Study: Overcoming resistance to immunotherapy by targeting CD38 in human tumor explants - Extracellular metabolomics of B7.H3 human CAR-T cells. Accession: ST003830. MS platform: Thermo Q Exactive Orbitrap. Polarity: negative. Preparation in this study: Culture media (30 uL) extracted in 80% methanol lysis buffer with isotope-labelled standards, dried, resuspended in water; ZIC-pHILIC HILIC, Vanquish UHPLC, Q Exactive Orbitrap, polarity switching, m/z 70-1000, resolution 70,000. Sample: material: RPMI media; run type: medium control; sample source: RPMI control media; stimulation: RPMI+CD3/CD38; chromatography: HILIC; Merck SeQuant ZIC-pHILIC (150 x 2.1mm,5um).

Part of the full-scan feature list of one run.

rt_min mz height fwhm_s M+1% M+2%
1.68 280.116 4.5e5 14 - -
1.68 671.143 4.3e5 13 32 -
1.68 222.093 4.1e5 12 - -
1.68 846.590 3.8e5 20 - -
1.68 260.108 3.0e5 9 - -
1.70 259.111 2.9e6 13 36 -
1.70 329.248 7.9e5 12 - -
1.70 451.273 6.6e5 14 39 -
1.70 894.589 4.0e5 17 - -
1.70 258.121 4.0e5 15 39 -
1.70 391.252 3.2e5 13 - -
1.70 842.559 3.0e5 13 - -
1.70 329.269 2.8e5 13 - -
1.70 337.184 2.7e5 15 - -
1.70 79.957 2.7e5 16 - -
1.72 107.036 2.7e6 6 - -
1.72 327.232 2.4e6 14 25 -
1.72 374.244 1.7e6 14 23 -
1.72 100.985 1.6e6 109 - -
1.72 281.124 1.3e6 12 20 -
1.72 132.056 1.2e6 5 - -
1.72 145.052 1.0e6 5 - -
1.72 148.051 9.7e5 6 - -
1.72 109.040 9.4e5 6 - -
1.72 435.957 8.2e5 12 - -
1.72 367.216 6.0e5 16 - -
1.72 388.155 5.8e5 16 27 -
1.72 763.564 5.3e5 15 38 -
1.72 266.620 5.0e5 7 - -
1.72 258.103 4.5e5 8 - -
1.72 157.052 4.4e5 7 - -
1.72 283.250 3.6e5 15 - -
1.72 686.423 3.1e5 12 - -
1.74 281.248 3.0e6 14 - -
1.74 303.232 2.0e6 13 29 -
1.74 309.152 1.8e6 12 19 40
1.74 293.142 1.2e6 9 - -
1.74 323.168 1.1e6 12 21 -
1.74 171.012 1.0e6 7 - -
1.74 133.052 9.6e5 5 - -
1.74 163.062 9.4e5 5 - -
1.74 131.036 8.4e5 6 - -
1.74 120.056 5.0e5 7 - -
1.74 202.073 4.6e5 9 - -
1.74 229.082 4.3e5 8 - -
1.74 351.161 3.9e5 10 - -
1.74 119.025 3.6e5 6 - -
1.74 310.176 3.6e5 12 - -
1.74 267.232 2.8e5 17 - -
1.74 896.604 2.7e5 14 - -
1.76 283.137 1.7e6 10 22 -
1.76 295.137 1.5e6 10 16 36
1.76 283.110 1.2e6 10 16 -
1.76 343.227 9.0e5 13 32 -
1.76 271.227 8.6e5 14 18 -
1.76 183.011 7.5e5 13 - -
1.76 225.132 7.3e5 15 21 -
1.76 311.187 7.0e5 13 - -
1.76 325.147 6.1e5 10 - -
1.76 341.179 6.0e5 10 - -
1.76 301.216 5.9e5 13 - -
1.76 339.163 5.6e5 10 - -
1.76 313.148 5.0e5 13 - -
1.76 414.200 4.9e5 15 - -
1.76 221.085 4.4e5 10 - -
1.76 241.217 3.8e5 14 - -
1.76 395.150 3.5e5 13 - -
1.76 255.214 3.4e5 7 - -
1.76 370.128 3.2e5 8 - -
1.76 133.066 2.9e5 15 - -
1.76 329.186 2.8e5 13 - -
1.76 205.159 2.8e5 16 - -
1.77 227.201 1.5e6 14 16 -
1.77 279.232 1.2e6 13 18 -
1.77 359.222 1.2e6 13 25 -
1.77 361.238 8.4e5 12 24 -
1.77 311.132 5.4e5 7 - -
1.77 305.248 5.2e5 14 - -
1.77 345.243 5.1e5 10 - -
1.77 482.175 5.0e5 12 - -
1.77 297.116 3.6e5 9 - -
1.77 269.085 3.5e5 7 - -
1.77 230.090 3.0e5 13 - -
1.79 407.164 2.0e6 10 20 13
1.79 337.053 1.7e6 9 24 -
1.79 251.095 9.8e5 8 - -
1.79 379.215 9.5e5 10 18 -
1.79 327.163 8.5e5 13 - -
1.79 319.227 7.7e5 12 22 -
1.79 279.123 7.6e5 16 - -
1.79 189.104 7.5e5 12 - -
1.79 471.117 5.4e5 13 - -
1.79 269.121 4.9e5 9 - -
1.79 280.951 4.1e5 7 - -
1.79 307.137 2.7e5 10 - -
1.81 239.059 2.8e6 12 - -
1.81 413.197 1.8e6 18 - -
1.81 223.028 1.5e6 13 - -
1.81 269.211 1.4e6 14 15 -
1.81 297.243 1.2e6 16 22 -
1.81 277.144 1.1e6 10 16 -
1.81 253.217 9.3e5 17 21 -
1.81 483.251 8.1e5 23 - -
1.81 311.222 5.3e5 14 - -
1.81 337.238 4.3e5 13 - -
1.81 239.129 3.7e5 18 - -
1.81 249.077 3.6e5 12 - -
1.81 399.221 3.4e5 13 - -
1.81 299.258 3.3e5 17 - -
1.81 293.121 3.3e5 10 - -
1.81 188.096 3.2e5 8 - -
1.81 91.030 3.0e5 13 - -
1.83 248.079 2.4e6 14 26 -
1.83 293.645 1.4e6 14 38 -
1.83 231.069 9.6e5 8 - -
1.83 482.294 8.4e5 16 - -
1.83 257.175 7.6e5 12 - -
1.83 604.328 6.6e5 14 - -
1.83 335.222 6.6e5 12 - -
1.83 241.072 6.4e5 8 - -
1.83 280.621 5.6e5 13 - -
1.83 221.154 4.4e5 21 - -
1.83 295.227 3.6e5 13 - -
1.83 381.080 3.6e5 10 - -
1.83 240.058 3.6e5 12 - -
1.83 365.200 3.2e5 13 - -
1.83 267.107 3.1e5 12 - -
1.83 285.206 2.9e5 12 - -
1.85 229.053 2.7e6 9 12 -
1.85 172.958 2.2e6 5 - -
1.85 435.251 2.0e6 15 - -
1.85 199.170 1.4e6 12 - -
1.85 582.341 1.1e6 13 32 -
1.85 351.127 8.4e5 10 - -
1.85 584.357 8.3e5 17 29 -
1.85 236.096 7.6e5 9 - -
1.85 401.087 7.3e5 9 - -
1.85 274.047 5.2e5 9 - -
1.85 255.069 4.2e5 9 - -
1.87 457.235 2.1e6 14 - -
1.87 121.052 2.1e6 5 - -
1.87 132.056 2.1e6 5 - -
1.87 145.052 1.8e6 5 - -
1.87 272.124 1.8e6 13 - -
1.87 109.040 1.8e6 5 - -
1.87 148.051 1.6e6 5 - -
1.87 163.062 1.5e6 6 - -
1.87 216.124 1.4e6 12 - -
1.87 481.235 1.3e6 18 - -
1.87 122.036 1.2e6 5 - -
1.87 136.051 1.1e6 5 - -
1.87 232.924 1.1e6 6 - -
1.87 134.036 1.0e6 7 - -
1.87 433.235 9.7e5 10 - -
1.87 175.062 9.5e5 5 - -
1.87 171.067 9.3e5 5 - -
1.87 285.043 7.0e5 8 - -
1.87 118.041 6.7e5 6 - -
1.87 154.947 6.6e5 6 - -
1.87 315.253 6.2e5 9 - -
1.87 379.249 6.2e5 9 - -
1.87 157.052 5.7e5 7 - -
1.87 187.062 4.6e5 3 - -
1.87 160.051 4.2e5 5 - -
1.87 137.035 4.1e5 16 - -
1.87 375.218 4.1e5 12 37 -
1.87 124.051 3.9e5 15 - -
1.87 353.049 3.8e5 8 - -
1.87 123.056 3.7e5 9 - -
1.87 554.311 3.7e5 7 - -
1.87 121.040 3.7e5 14 - -
1.87 113.035 3.6e5 20 - -
1.87 261.149 3.6e5 7 - -
1.87 110.036 3.3e5 15 - -
1.87 245.048 3.2e5 6 - -
1.87 484.254 2.9e5 13 - -
1.87 271.027 2.8e5 5 - -
1.89 556.326 1.2e6 20 - -
1.89 329.169 9.8e5 14 51 -
1.89 185.154 8.7e5 9 - -
1.89 377.233 8.6e5 10 - -
1.89 241.054 6.3e5 10 - -
1.89 313.238 5.2e5 10 - -
1.89 222.040 4.7e5 6 - -
1.89 294.652 4.2e5 9 - -
1.89 579.390 2.9e5 13 - -
1.89 483.297 2.8e5 13 - -
1.91 257.048 2.1e6 10 15 -
1.91 407.220 1.5e6 15 - -
1.91 353.233 9.6e5 15 - -
1.91 279.629 7.2e5 16 - -
1.91 436.255 5.2e5 10 - -
1.93 231.033 2.9e6 7 - -
1.93 213.022 2.6e6 9 - -
1.93 181.054 2.2e6 7 - -
1.93 501.215 8.1e5 8 - -
1.93 409.236 6.2e5 8 - -
1.93 282.057 5.8e5 3 - -
1.95 645.268 1.9e6 8 - -
1.95 290.996 1.8e6 7 - -
